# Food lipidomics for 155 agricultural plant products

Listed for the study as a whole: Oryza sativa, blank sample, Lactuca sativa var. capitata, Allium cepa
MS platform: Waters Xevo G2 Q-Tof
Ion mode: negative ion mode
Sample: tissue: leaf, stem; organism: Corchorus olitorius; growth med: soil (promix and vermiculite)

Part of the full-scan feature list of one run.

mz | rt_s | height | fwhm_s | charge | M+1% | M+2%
116.932 | 93 | 3.0e2 | 2 | - | - | -
326.187 | 93 | 2.2e2 | 2 | - | - | -
144.926 | 93 | 2.3e2 | 5 | - | - | -
195.811 | 93 | 7.0e2 | 2 | - | - | -
560.317 | 93 | 5.5e2 | 5 | - | - | -
101.934 | 93 | 5.0e2 | 2 | - | - | -
129.935 | 93 | 2.8e2 | 2 | - | - | -
297.868 | 94 | 2.6e2 | 2 | - | - | -
255.823 | 94 | 6.9e2 | 3 | - | - | -
322.713 | 94 | 4.2e2 | 3 | - | - | -
261.895 | 94 | 3.1e2 | 2 | - | - | -
123.058 | 94 | 2.9e2 | 2 | - | - | -
245.893 | 94 | 2.7e2 | 2 | - | - | -
214.882 | 95 | 1.9e2 | 2 | - | - | -
303.936 | 95 | 2.2e2 | 1 | - | - | -
513.301 | 96 | 6.8e2 | 2 | 1 | 34 | -
106.043 | 96 | 2.2e2 | 2 | - | - | -
471.349 | 96 | 4.4e2 | 4 | - | - | -
142.882 | 96 | 2.6e2 | 3 | - | - | -
123.057 | 96 | 2.0e2 | 3 | - | - | -
180.839 | 97 | 4.4e2 | 3 | - | - | -
320.721 | 97 | 4.2e2 | 2 | - | - | -
159.981 | 97 | 2.8e2 | 1 | - | - | -
277.219 | 97 | 2.5e2 | 2 | - | - | -
577.313 | 97 | 2.6e2 | 2 | - | - | -
322.716 | 97 | 4.2e2 | 2 | - | - | -
137.011 | 97 | 2.6e2 | 2 | - | - | -
638.176 | 97 | 2.2e2 | 2 | - | - | -
109.039 | 98 | 6.4e2 | 3 | - | - | -
577.306 | 98 | 2.8e2 | 2 | - | - | -
106.039 | 98 | 3.8e2 | 1 | - | - | -
263.897 | 98 | 2.0e2 | 3 | - | - | -
199.806 | 98 | 5.3e2 | 9 | - | - | -
666.057 | 98 | 4.7e2 | 7 | - | - | -
564.325 | 98 | 1.9e2 | 2 | - | - | -
261.894 | 99 | 3.0e2 | 5 | - | - | -
561.320 | 99 | 1.9e2 | 2 | - | - | -
669.453 | 99 | 2.6e2 | 2 | - | - | -
144.884 | 99 | 2.6e2 | 5 | - | - | -
245.895 | 99 | 2.1e2 | 3 | - | - | -
324.716 | 99 | 4.5e2 | 2 | - | - | -
107.028 | 99 | 2.5e2 | 3 | - | - | -
476.274 | 100 | 3.9e2 | 3 | - | - | -
263.887 | 100 | 3.6e2 | 3 | - | - | -
146.966 | 100 | 2.0e2 | 2 | - | - | -
671.468 | 100 | 2.6e2 | 6 | - | - | -
299.203 | 100 | 2.4e2 | 2 | - | - | -
200.857 | 100 | 2.1e2 | 3 | - | - | -
210.948 | 100 | 2.8e2 | 2 | - | - | -
297.870 | 100 | 2.3e2 | 5 | - | - | -
121.042 | 100 | 1.9e2 | 3 | - | - | -
322.716 | 101 | 4.9e2 | 1 | - | - | -
144.925 | 101 | 2.8e2 | 4 | - | - | -
162.839 | 101 | 3.1e2 | 5 | - | - | -
513.107 | 101 | 3.2e2 | 1 | - | - | -
180.838 | 102 | 6.4e2 | 3 | - | - | -
106.044 | 102 | 1.9e2 | 4 | - | - | -
160.843 | 102 | 3.0e2 | 1 | - | - | -
261.901 | 102 | 5.4e2 | 1 | - | - | -
134.039 | 103 | 4.0e2 | 2 | - | - | -
123.059 | 103 | 2.8e2 | 2 | - | - | -
564.328 | 103 | 3.2e2 | 2 | - | - | -
144.881 | 104 | 4.8e2 | 2 | - | - | -
476.282 | 104 | 3.5e2 | 3 | - | - | -
107.026 | 104 | 2.2e2 | 5 | - | - | -
195.811 | 104 | 7.4e2 | 9 | - | - | -
199.805 | 105 | 5.8e2 | 3 | - | - | -
109.041 | 105 | 7.1e2 | 4 | - | - | -
303.939 | 105 | 3.6e2 | 4 | - | - | -
144.929 | 105 | 2.9e2 | 2 | - | - | -
261.895 | 105 | 3.7e2 | 8 | - | - | -
142.884 | 105 | 2.5e2 | 2 | - | - | -
476.274 | 106 | 6.5e2 | 2 | - | - | -
223.837 | 106 | 3.1e2 | 3 | - | - | -
187.861 | 106 | 2.1e2 | 3 | - | - | -
305.932 | 106 | 2.1e2 | 2 | - | - | -
106.042 | 106 | 3.6e2 | 2 | - | - | -
299.866 | 106 | 3.4e2 | 1 | - | - | -
297.864 | 106 | 6.0e2 | 2 | - | - | -
180.838 | 107 | 6.8e2 | 3 | - | - | -
101.932 | 107 | 2.1e2 | 2 | - | - | -
669.453 | 107 | 3.8e2 | 3 | - | - | -
243.902 | 107 | 3.4e2 | 2 | - | - | -
322.718 | 107 | 2.2e2 | 2 | - | - | -
257.820 | 108 | 4.9e2 | 3 | - | - | -
199.809 | 108 | 3.9e2 | 2 | - | - | -
324.706 | 108 | 3.5e2 | 1 | - | - | -
148.050 | 108 | 1.9e2 | 3 | - | - | -
320.716 | 108 | 3.7e2 | 4 | - | - | -
137.011 | 108 | 3.4e2 | 4 | - | - | -
134.893 | 109 | 1.9e2 | 2 | - | - | -
633.380 | 109 | 1.9e2 | 3 | - | - | -
561.319 | 109 | 2.5e2 | 3 | - | - | -
124.055 | 109 | 1.9e2 | 2 | - | - | -
255.822 | 110 | 6.4e2 | 5 | - | - | -
299.868 | 110 | 2.4e2 | 3 | - | - | -
578.312 | 110 | 2.2e2 | 3 | - | - | -
646.108 | 111 | 2.1e2 | 3 | - | - | -
107.025 | 111 | 2.0e2 | 7 | - | - | -
180.838 | 112 | 5.6e2 | 4 | - | - | -
322.714 | 112 | 3.1e2 | 4 | - | - | -
245.899 | 112 | 1.9e2 | 3 | - | - | -
200.860 | 112 | 3.5e2 | 5 | - | - | -
144.926 | 112 | 2.9e2 | 6 | - | - | -
144.885 | 112 | 2.9e2 | 3 | - | - | -
693.448 | 112 | 2.1e2 | 4 | - | - | -
109.041 | 113 | 6.2e2 | 4 | - | - | -
320.721 | 113 | 3.7e2 | 2 | - | - | -
802.411 | 113 | 2.3e2 | 1 | - | - | -
189.861 | 113 | 2.0e2 | 2 | - | - | -
142.883 | 114 | 3.8e2 | 3 | - | - | -
223.841 | 114 | 2.2e2 | 2 | - | - | -
253.001 | 114 | 1.9e2 | 2 | - | - | -
739.414 | 114 | 1.8e2 | 4 | - | - | -
257.822 | 114 | 6.0e2 | 5 | - | - | -
121.041 | 114 | 2.3e2 | 2 | - | - | -
146.967 | 115 | 2.9e2 | 4 | - | - | -
613.248 | 115 | 2.3e2 | 2 | - | - | -
322.720 | 115 | 3.4e2 | 5 | - | - | -
148.053 | 115 | 2.0e2 | 4 | - | - | -
785.423 | 115 | 7.6e2 | 5 | - | - | -
197.805 | 115 | 6.9e2 | 3 | - | - | -
515.127 | 115 | 2.5e2 | 2 | - | - | -
142.880 | 115 | 2.0e2 | 3 | - | - | -
695.461 | 115 | 2.0e2 | 2 | - | - | -
144.883 | 115 | 2.9e2 | 7 | - | - | -
101.938 | 115 | 2.7e2 | 3 | - | - | -
134.036 | 116 | 3.0e2 | 4 | - | - | -
160.845 | 116 | 1.9e2 | 2 | - | - | -
669.443 | 116 | 3.5e2 | 3 | 1 | 50 | -
786.422 | 116 | 4.5e2 | 4 | - | - | -
322.711 | 116 | 2.6e2 | 3 | - | - | -
802.416 | 117 | 2.3e2 | 3 | - | - | -
452.280 | 117 | 7.2e2 | 3 | - | - | -
136.053 | 117 | 2.4e2 | 6 | - | - | -
144.925 | 117 | 2.2e2 | 3 | - | - | -
671.459 | 117 | 2.2e2 | 3 | - | - | -
255.825 | 118 | 6.7e2 | 5 | - | - | -
107.024 | 118 | 6.8e2 | 2 | - | - | -
299.871 | 118 | 3.2e2 | 2 | - | - | -
200.858 | 118 | 3.2e2 | 2 | - | - | -
297.865 | 118 | 3.1e2 | 2 | - | - | -
263.891 | 118 | 2.7e2 | 2 | - | - | -
999.531 | 118 | 2.9e2 | 2 | - | - | -
669.454 | 119 | 3.3e2 | 2 | - | - | -
123.055 | 119 | 3.1e2 | 6 | - | - | -
136.048 | 119 | 2.8e2 | 2 | - | - | -
158.976 | 119 | 6.5e2 | 20 | - | - | -
134.035 | 119 | 3.4e2 | 1 | - | - | -
317.831 | 119 | 2.3e2 | 2 | - | - | -
121.043 | 119 | 1.9e2 | 3 | - | - | -
159.979 | 119 | 2.2e2 | 3 | - | - | -
158.978 | 120 | 7.4e2 | 4 | - | - | -
259.815 | 120 | 2.2e2 | 2 | - | - | -
142.883 | 120 | 2.0e2 | 4 | - | - | -
141.016 | 121 | 1.9e2 | 2 | - | - | -
320.719 | 121 | 2.9e2 | 5 | - | - | -
691.436 | 121 | 2.0e2 | 2 | - | - | -
162.840 | 121 | 2.8e2 | 4 | - | - | -
258.903 | 121 | 2.7e2 | 3 | - | - | -
144.922 | 121 | 3.2e2 | 1 | - | - | -
671.465 | 121 | 2.5e2 | 4 | - | - | -
257.822 | 122 | 5.5e2 | 3 | - | - | -
255.822 | 122 | 5.1e2 | 3 | - | - | -
297.868 | 122 | 2.2e2 | 5 | - | - | -
695.468 | 122 | 2.0e2 | 4 | - | - | -
299.867 | 122 | 2.2e2 | 3 | - | - | -
144.928 | 122 | 4.0e2 | 2 | - | - | -
255.827 | 123 | 4.6e2 | 4 | - | - | -
137.007 | 123 | 2.1e2 | 2 | - | - | -
320.713 | 124 | 2.9e2 | 4 | - | - | -
200.864 | 124 | 1.9e2 | 3 | - | - | -
243.903 | 124 | 2.0e2 | 5 | - | - | -
199.806 | 125 | 4.6e2 | 7 | - | - | -
134.035 | 125 | 2.7e2 | 4 | - | - | -
243.898 | 125 | 3.1e2 | 3 | - | - | -
259.819 | 125 | 3.0e2 | 3 | - | - | -
227.793 | 125 | 2.6e2 | 2 | - | - | -
915.489 | 125 | 3.0e2 | 2 | - | - | -
669.452 | 126 | 5.0e2 | 7 | - | - | -
144.882 | 126 | 3.2e2 | 3 | - | - | -
199.803 | 126 | 3.1e2 | 1 | - | - | -
655.208 | 127 | 4.0e2 | 3 | - | - | -
799.443 | 127 | 3.7e2 | 2 | - | - | -
142.885 | 127 | 2.4e2 | 3 | - | - | -
137.032 | 127 | 1.9e2 | 2 | - | - | -
144.925 | 127 | 2.7e2 | 2 | - | - | -
655.199 | 127 | 5.2e2 | 3 | - | - | -
159.976 | 127 | 2.1e2 | 2 | - | - | -
199.807 | 127 | 2.9e2 | 7 | - | - | -
693.447 | 128 | 2.9e2 | 3 | - | - | -
160.839 | 128 | 2.0e2 | 4 | - | - | -
221.843 | 128 | 7.6e2 | 3 | - | - | -
109.040 | 128 | 7.5e2 | 9 | - | - | -
148.050 | 128 | 2.9e2 | 4 | - | - | -
800.438 | 128 | 2.1e2 | 3 | - | - | -
299.865 | 129 | 3.1e2 | 3 | - | - | -
144.921 | 129 | 3.1e2 | 2 | - | - | -
821.498 | 129 | 3.1e2 | 5 | - | - | -
121.041 | 129 | 2.6e2 | 2 | - | - | -
255.822 | 129 | 6.5e2 | 2 | - | - | -
263.888 | 129 | 3.2e2 | 1 | - | - | -
838.500 | 129 | 3.8e2 | 2 | - | - | -
130.040 | 129 | 2.1e2 | 5 | - | - | -
257.818 | 130 | 7.0e2 | 9 | - | - | -
162.841 | 130 | 2.4e2 | 4 | - | - | -
601.358 | 131 | 2.7e2 | 4 | - | - | -
867.515 | 131 | 2.5e2 | 5 | - | - | -
649.391 | 131 | 1.9e2 | 2 | - | - | -
299.200 | 131 | 2.9e2 | 3 | - | - | -
724.352 | 131 | 2.4e2 | 6 | - | - | -
624.371 | 131 | 2.2e2 | 3 | - | - | -
297.869 | 132 | 2.0e2 | 4 | - | - | -
602.347 | 133 | 3.2e2 | 3 | - | - | -
137.008 | 134 | 2.5e2 | 8 | - | - | -
162.837 | 135 | 3.3e2 | 4 | - | - | -
693.447 | 135 | 3.2e2 | 3 | - | - | -
671.473 | 135 | 2.6e2 | 1 | - | - | -
401.092 | 135 | 3.6e2 | 2 | - | - | -
478.136 | 135 | 2.4e2 | 3 | - | - | -
257.823 | 135 | 5.9e2 | 3 | - | - | -
121.041 | 135 | 2.3e2 | 2 | - | - | -
263.893 | 135 | 2.0e2 | 1 | - | - | -
195.808 | 136 | 6.9e2 | 2 | - | - | -
261.893 | 136 | 2.0e2 | 3 | - | - | -
693.457 | 136 | 3.2e2 | 4 | - | - | -
160.842 | 136 | 3.2e2 | 4 | - | - | -
851.382 | 137 | 5.2e2 | 2 | - | - | -
691.426 | 137 | 3.1e2 | 3 | - | - | -
217.850 | 137 | 2.1e2 | 2 | - | - | -
243.898 | 137 | 3.5e2 | 1 | - | - | -
618.207 | 137 | 2.8e2 | 2 | - | - | -
271.229 | 137 | 2.1e2 | 2 | - | - | -
727.373 | 137 | 6.7e2 | 2 | - | - | -
320.713 | 137 | 2.2e2 | 3 | - | - | -
144.921 | 138 | 2.7e2 | 2 | - | - | -
514.108 | 138 | 2.1e2 | 2 | - | - | -
852.384 | 138 | 4.4e2 | 2 | - | - | -
660.434 | 138 | 2.4e2 | 3 | - | - | -
286.750 | 138 | 1.9e2 | 2 | - | - | -
693.455 | 138 | 4.4e2 | 1 | - | - | -
616.191 | 138 | 2.6e2 | 2 | - | - | -
225.797 | 138 | 2.0e2 | 2 | - | - | -
146.966 | 138 | 2.0e2 | 6 | - | - | -
122.035 | 139 | 1.9e2 | 2 | - | - | -
670.453 | 139 | 4.1e2 | 3 | 1 | 66 | -
261.896 | 139 | 4.8e2 | 4 | - | - | -
162.841 | 140 | 3.3e2 | 2 | - | - | -
130.040 | 140 | 1.9e2 | 3 | - | - | -
771.440 | 140 | 4.4e2 | 2 | - | - | -
691.442 | 140 | 2.9e2 | 3 | - | - | -
160.841 | 140 | 2.4e2 | 6 | - | - | -
744.430 | 140 | 2.7e2 | 3 | - | - | -
745.416 | 140 | 2.0e2 | 2 | - | - | -
299.868 | 140 | 1.9e2 | 2 | - | - | -
322.713 | 141 | 4.0e2 | 3 | - | - | -
263.887 | 141 | 1.9e2 | 4 | - | - | -
138.018 | 141 | 1.9e2 | 2 | - | - | -
199.806 | 141 | 4.7e2 | 4 | - | - | -
159.975 | 141 | 2.8e2 | 2 | - | - | -
180.841 | 141 | 5.8e2 | 2 | - | - | -
671.465 | 141 | 3.9e2 | 1 | - | - | -
611.370 | 141 | 2.0e2 | 3 | - | - | -
770.441 | 142 | 7.4e2 | 3 | - | - | -
116.925 | 142 | 2.1e2 | 2 | - | - | -
754.445 | 142 | 7.5e2 | 2 | 1 | 32 | -
144.880 | 142 | 3.6e2 | 2 | - | - | -
159.977 | 142 | 2.7e2 | 5 | - | - | -
770.460 | 143 | 4.5e2 | 1 | - | - | -
320.717 | 143 | 3.3e2 | 2 | - | - | -
137.008 | 143 | 2.0e2 | 2 | - | - | -
144.924 | 143 | 2.3e2 | 4 | - | - | -
109.041 | 144 | 6.1e2 | 5 | - | - | -
121.040 | 144 | 3.7e2 | 2 | - | - | -
670.462 | 144 | 3.5e2 | 2 | - | - | -
150.068 | 144 | 2.6e2 | 2 | - | - | -
299.197 | 144 | 2.4e2 | 2 | - | - | -
377.144 | 144 | 3.6e2 | 3 | - | - | -
134.035 | 144 | 2.0e2 | 4 | - | - | -
772.382 | 144 | 2.4e2 | 1 | - | - | -
1143.310 | 144 | 2.2e2 | 2 | - | - | -
513.295 | 144 | 2.0e2 | 4 | - | - | -
255.823 | 145 | 6.1e2 | 8 | - | - | -
893.394 | 145 | 3.0e2 | 1 | - | - | -
144.880 | 145 | 2.4e2 | 2 | - | - | -
769.377 | 145 | 5.4e2 | 2 | - | - | -
406.144 | 145 | 3.7e2 | 3 | - | - | -
378.148 | 145 | 3.6e2 | 2 | - | - | -
148.052 | 145 | 3.2e2 | 3 | - | - | -
278.220 | 145 | 5.6e2 | 4 | - | - | -
610.371 | 145 | 4.0e2 | 2 | - | - | -
396.122 | 145 | 1.9e2 | 2 | - | - | -
669.453 | 146 | 6.7e2 | 10 | - | - | -
221.841 | 146 | 5.7e2 | 6 | - | - | -
144.920 | 146 | 2.3e2 | 5 | - | - | -
695.469 | 146 | 2.8e2 | 4 | - | - | -
137.011 | 147 | 2.6e2 | 2 | - | - | -
799.486 | 147 | 3.6e2 | 2 | - | - | -
121.044 | 147 | 2.7e2 | 1 | - | - | -
144.877 | 147 | 2.6e2 | 1 | - | - | -
159.971 | 147 | 2.1e2 | 4 | - | - | -
663.430 | 147 | 2.0e2 | 1 | - | - | -
261.894 | 148 | 4.3e2 | 2 | - | - | -
662.414 | 148 | 4.2e2 | 3 | - | - | -
160.842 | 148 | 2.6e2 | 3 | - | - | -
691.428 | 148 | 2.5e2 | 1 | - | - | -
137.006 | 148 | 2.7e2 | 3 | - | - | -
697.480 | 148 | 2.3e2 | 3 | - | - | -
670.463 | 149 | 3.7e2 | 2 | - | - | -
144.924 | 149 | 3.5e2 | 3 | - | - | -
146.962 | 149 | 4.8e2 | 2 | - | - | -
670.451 | 149 | 3.8e2 | 3 | - | - | -
663.412 | 149 | 2.2e2 | 1 | - | - | -
121.040 | 150 | 3.6e2 | 2 | - | - | -
142.883 | 150 | 3.4e2 | 1 | - | - | -
637.435 | 150 | 2.2e2 | 2 | - | - | -
123.057 | 150 | 1.8e2 | 2 | - | - | -
636.410 | 150 | 6.9e2 | 1 | - | - | -
257.817 | 150 | 6.8e2 | 2 | - | - | -
671.475 | 150 | 4.7e2 | 4 | - | - | -
223.845 | 150 | 1.9e2 | 2 | - | - | -
243.901 | 150 | 3.4e2 | 2 | - | - | -
136.051 | 150 | 2.4e2 | 3 | - | - | -
672.472 | 151 | 2.2e2 | 3 | - | - | -
746.465 | 151 | 5.4e2 | 2 | - | - | -
180.839 | 152 | 6.3e2 | 12 | - | - | -
320.718 | 152 | 3.8e2 | 3 | - | - | -
662.416 | 152 | 2.6e2 | 3 | - | - | -
868.520 | 152 | 2.0e2 | 4 | - | - | -
691.425 | 152 | 4.4e2 | 3 | - | - | -
747.458 | 152 | 3.5e2 | 2 | - | - | -
610.381 | 152 | 2.3e2 | 5 | - | - | -
527.310 | 152 | 2.1e2 | 2 | - | - | -
652.414 | 152 | 7.1e2 | 3 | 1 | 60 | -
142.879 | 152 | 4.0e2 | 2 | - | - | -
856.525 | 152 | 2.3e2 | 2 | - | - | -
852.523 | 152 | 2.1e2 | 3 | - | - | -
693.454 | 153 | 4.8e2 | 3 | - | - | -
297.871 | 153 | 2.1e2 | 1 | - | - | -
101.934 | 153 | 2.0e2 | 2 | - | - | -
299.867 | 153 | 2.0e2 | 2 | - | - | -
637.385 | 153 | 6.0e2 | 2 | - | - | -
116.927 | 153 | 3.9e2 | 1 | - | - | -
654.436 | 153 | 3.2e2 | 2 | - | - | -
121.037 | 153 | 2.0e2 | 2 | - | - | -
106.041 | 153 | 1.9e2 | 6 | - | - | -
652.424 | 153 | 7.2e2 | 3 | 1 | 60 | -
195.813 | 153 | 6.7e2 | 4 | - | - | -
867.508 | 153 | 3.3e2 | 2 | - | - | -
257.822 | 153 | 6.4e2 | 3 | - | - | -
697.482 | 154 | 2.8e2 | 3 | - | - | -
755.459 | 154 | 2.7e2 | 2 | 1 | 43 | -
851.527 | 154 | 2.5e2 | 3 | - | - | -
322.711 | 154 | 3.3e2 | 2 | - | - | -
1137.981 | 154 | 2.4e2 | 2 | - | - | -
669.450 | 155 | 5.6e2 | 3 | 1 | 42 | -
692.438 | 155 | 2.4e2 | 2 | - | - | -
160.841 | 155 | 3.2e2 | 4 | - | - | -
637.408 | 155 | 2.9e2 | 2 | 1 | 53 | -
188.857 | 156 | 2.7e2 | 2 | - | - | -
259.818 | 156 | 2.3e2 | 4 | - | - | -
322.717 | 156 | 3.0e2 | 1 | - | - | -
1137.671 | 156 | 2.6e2 | 1 | - | - | -
133.039 | 156 | 2.4e2 | 2 | - | - | -
693.468 | 156 | 3.4e2 | 2 | - | - | -
257.818 | 156 | 4.8e2 | 2 | - | - | -
634.410 | 156 | 3.1e2 | 3 | - | - | -
320.718 | 156 | 1.9e2 | 2 | - | - | -
136.054 | 156 | 1.9e2 | 2 | - | - | -
851.510 | 157 | 3.1e2 | 4 | 1 | 71 | -
762.245 | 157 | 2.4e2 | 2 | - | - | -
841.496 | 157 | 2.2e2 | 2 | - | - | -
693.443 | 157 | 4.1e2 | 2 | - | - | -
515.116 | 157 | 2.9e2 | 3 | - | - | -
662.414 | 157 | 2.1e2 | 3 | - | - | -
916.556 | 157 | 3.0e2 | 1 | - | - | -
868.521 | 157 | 2.5e2 | 4 | - | - | -
299.203 | 157 | 1.8e2 | 1 | - | - | -
695.464 | 158 | 3.5e2 | 3 | - | - | -
116.927 | 158 | 2.6e2 | 2 | - | - | -
867.512 | 158 | 2.2e2 | 4 | - | - | -
670.463 | 158 | 3.3e2 | 3 | - | - | -
697.474 | 159 | 2.5e2 | 2 | - | - | -
784.475 | 159 | 7.2e2 | 2 | - | - | -
200.856 | 159 | 3.6e2 | 1 | - | - | -
297.857 | 159 | 2.3e2 | 2 | - | - | -
997.570 | 160 | 2.2e2 | 2 | - | - | -
134.033 | 160 | 5.1e2 | 2 | - | - | -
259.821 | 160 | 2.3e2 | 2 | - | - | -
142.879 | 160 | 2.2e2 | 1 | - | - | -
107.023 | 160 | 2.0e2 | 3 | - | - | -
130.041 | 160 | 1.9e2 | 2 | - | - | -
101.932 | 160 | 2.8e2 | 4 | - | - | -
477.304 | 160 | 2.0e2 | 2 | - | - | -
408.167 | 161 | 4.7e2 | 2 | - | - | -
697.491 | 161 | 2.1e2 | 3 | - | - | -
136.050 | 161 | 3.2e2 | 2 | - | - | -
146.962 | 161 | 2.5e2 | 1 | - | - | -
137.009 | 161 | 2.6e2 | 3 | - | - | -
159.973 | 161 | 2.1e2 | 3 | - | - | -
